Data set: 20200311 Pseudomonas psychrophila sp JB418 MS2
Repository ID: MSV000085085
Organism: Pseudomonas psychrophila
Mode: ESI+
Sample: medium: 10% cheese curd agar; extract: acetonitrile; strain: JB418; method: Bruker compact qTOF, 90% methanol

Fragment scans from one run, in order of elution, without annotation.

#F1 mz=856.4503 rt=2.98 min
S, >40%: [155.0835 284.1241 397.2095 496.2747 643.3274]
M, 10-40%: [179.1201 186.1237 213.1596 214.1211 247.1302 311.1592 351.2093 369.2142 370.2146 383.2006 398.2177 468.2836 478.2563 497.2835 582.3201 644.3318]
W, <10%: [643.4378]

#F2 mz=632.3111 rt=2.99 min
S, >40%: [197.1296 215.1398 225.1207 243.1296 354.1694]
M, 10-40%: [169.1312 218.1046 241.0823 243.1719 244.1377 259.0892 272.8401 343.3069 346.9029 355.1768 372.1805 373.2127 390.1613 445.9020 453.0325 502.2753 514.1876]

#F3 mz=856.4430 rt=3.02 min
S, >40%: [155.0827 284.1289 369.2124 397.2162 496.2690 643.3320]
M, 10-40%: [197.1286 213.1543 214.1225 243.1328 244.1230 247.1301 398.2166 425.9059 468.2834 469.2872 497.2680 644.3325 644.3927 645.3381 645.7147 709.4109]

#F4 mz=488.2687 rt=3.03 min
S, >40%: [216.0988 226.0842 226.1167 244.0924 294.1407]
M, 10-40%: [157.0595 159.0928 181.0573 183.1122 198.1255 199.0741 200.1413 227.0827 245.1006 245.1959 247.1146 307.6675 312.1468 321.6687 351.1565 355.1880 374.1834]

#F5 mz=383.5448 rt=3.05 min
S, >40%: [226.1181 231.1266 317.1943 331.1902 339.7032 355.1570 381.2150]
M, 10-40%: [155.0925 176.1270 183.1095 186.0876 198.1242 227.1261 231.1622 246.1358 266.1515 338.1364 340.2144 351.1422 356.2087 372.7020 381.7290]

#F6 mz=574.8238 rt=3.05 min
S, >40%: [231.1642 459.7431 460.2411 509.2710 509.7765 574.8201]
M, 10-40%: [166.0568 198.1291 226.1400 231.1261 266.1228 266.1547 282.1387 327.1750 339.1997 395.2155 395.7229 433.7895 451.2439 495.7891 510.2796 564.3221]

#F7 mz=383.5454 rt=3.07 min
S, >40%: [226.1187 231.1252 231.1711 331.1887 339.7060 340.2052 355.1635 381.2214]
M, 10-40%: [155.0923 156.0779 198.1252 241.0804 258.1044 260.1554 266.1586 317.1887 331.6904 338.1375 338.6710 351.1360 374.6940 381.7219]

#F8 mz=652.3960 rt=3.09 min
S, >40%: [244.1293]
M, 10-40%: [169.1315 197.1279 213.1597 245.1272 310.2151]
W, <10%: [147.0817 170.1391 185.1733 226.1118 227.1053 246.1333 311.2252 385.6970 440.2423 441.2661 477.7102]

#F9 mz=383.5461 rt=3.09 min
S, >40%: [226.1183 331.1863 331.6896 339.7037 355.1602 381.2205]
M, 10-40%: [155.0950 183.1150 227.1161 231.1249 231.1712 241.0849 258.1109 266.1581 317.1921 338.1337 340.2089 351.1334 351.1537 356.1681 373.2086 375.1868]

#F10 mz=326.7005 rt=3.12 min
S, >40%: [147.0788 169.1351 185.1647 227.1056 244.1306]
M, 10-40%: [148.0786 183.1445 197.1368 211.1414 213.1618 214.1668 245.1420 246.8609]
W, <10%: [164.9915 170.1411 186.1702 202.8693 221.8769 236.8785 280.9867 310.2274 318.8135]

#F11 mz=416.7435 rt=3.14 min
S, >40%: [157.1341 226.1236 324.6831]
M, 10-40%: [147.1092 158.1351 166.1046 183.1201 185.1282 198.1265 201.1264 207.1262 229.0784 229.1216 253.1203 260.1951 307.9223 324.7401 325.1915 345.7423 372.2419 389.1810 390.1928]

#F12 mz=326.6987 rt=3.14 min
S, >40%: [147.0752 185.1640 197.1286 244.1289]
M, 10-40%: [169.1322 172.8681 176.0855 191.1419 192.9031 200.9354 209.9810 211.1523 213.1537 214.1720 226.1214 227.1035 229.1112 245.1354 246.8597 274.0501 280.9781 296.8963]
